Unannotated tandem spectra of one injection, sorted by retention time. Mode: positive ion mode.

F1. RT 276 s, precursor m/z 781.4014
strong (>30%): 485.2886
medium (5-30%): 439.2823 486.2928 487.3036 503.2975 779.4070
weak (<5%): 243.1117 393.2689 413.1922 428.8971 443.2792 501.2799 511.7348 513.2349 553.6867 611.2859

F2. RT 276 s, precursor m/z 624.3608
strong (>30%): 361.1375 483.2855 622.0294
medium (5-30%): 224.0913 227.1410 249.9240 301.1377 306.2060 312.1382 339.2363 353.2117 455.0966 458.7162 475.0433 479.7493 483.2039 509.0927 540.0132 541.2430 558.2275 589.2521 622.2767

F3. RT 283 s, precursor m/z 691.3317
strong (>30%): 469.2928 470.2974
medium (5-30%): 203.9551 437.6945 448.1333 451.2780 453.3102 454.3289 471.2997 515.3003 658.8557
weak (<5%): 221.1430 288.1013 321.1205 397.2761 449.3054 471.3652 481.2960 482.2701 511.2521 563.2416 689.3342

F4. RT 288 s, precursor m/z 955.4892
strong (>30%): 453.3358 454.3378 471.3465
medium (5-30%): 435.3227 436.3363 455.3444 472.3464 611.3622
weak (<5%): 629.3654

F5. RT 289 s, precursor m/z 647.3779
strong (>30%): 435.3211 453.3344
medium (5-30%): 201.1290 209.1254 215.1487 233.1124 239.1926 259.1801 345.1226 392.6798 417.3146 419.1992 435.1941 436.3335 454.3322 455.3477 464.3307 471.3432 487.0681 511.3337 511.5338 605.2392

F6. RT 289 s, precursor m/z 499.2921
strong (>30%): 499.2917
medium (5-30%): 185.1323 191.1425 205.0897 205.1201 255.0791 257.1541 263.0215 271.0134 273.0255 295.1942 305.1739 321.2368 341.2256 379.2235 392.7328 393.3068 394.0788 433.2814 438.3085 457.3137 464.2795

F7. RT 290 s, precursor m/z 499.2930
strong (>30%): 499.2905
medium (5-30%): 226.0617 245.1151 265.1572 282.1965 283.1979 285.1903 290.9424 302.1945 310.0741 339.2510 353.2168 367.2541 370.2557 373.2880 379.2975 437.3057 439.2517 461.1914 464.2827 483.3149 497.2518

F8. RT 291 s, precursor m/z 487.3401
strong (>30%): 237.1671 487.3457
medium (5-30%): 197.1406 199.1474 203.1839 215.1439 217.1204 221.1338 237.1231 247.1513 251.1731 294.2061 303.2073 335.2035 335.2312 375.2640 388.2345 389.2684 409.2280 439.3361 469.2601 471.3425

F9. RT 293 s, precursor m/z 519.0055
strong (>30%): 211.1407 311.2311 321.2401 447.2990 483.3077 485.3117 501.3168 517.2642 517.3137
medium (5-30%): 203.1823 308.2094 340.2542 342.2434 346.2272 389.3051 433.2581 453.3005 471.2622 471.3123 499.3075 511.2637 516.3330

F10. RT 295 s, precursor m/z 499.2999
strong (>30%): 201.1246 215.1438 230.9984 235.1101 251.1808 253.1629 281.1461 303.0639 322.2376 355.1853 357.2203 393.2402 395.2820 405.2813 423.2832 437.3098 451.3115 465.3079 484.2573 497.2962 497.3272 499.3018

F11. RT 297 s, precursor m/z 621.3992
strong (>30%): 267.1159 269.1210 274.1228 299.2332 317.0072 369.0736 371.1129 373.0865 385.2666 421.1930 436.3242 439.2593 453.3355 471.3429 472.3452 487.0951 544.2146 547.2501 585.3755 586.3727 594.2044 619.3566

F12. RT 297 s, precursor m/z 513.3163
strong (>30%): 513.3159
medium (5-30%): 197.1333 199.1095 205.1236 211.9318 221.1359 233.1104 235.1247 240.0539 274.0665 290.0803 295.0839 367.1891 383.1483 384.0448 397.1798 400.1984 438.2688 446.2633 492.2565 497.2633 511.3440

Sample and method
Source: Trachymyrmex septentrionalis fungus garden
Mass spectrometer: maXis
Method: C18 reversed phase, ESI, maXis Q-TOF
Extract: dichloromethane/methanol
Material: fungus garden
Study: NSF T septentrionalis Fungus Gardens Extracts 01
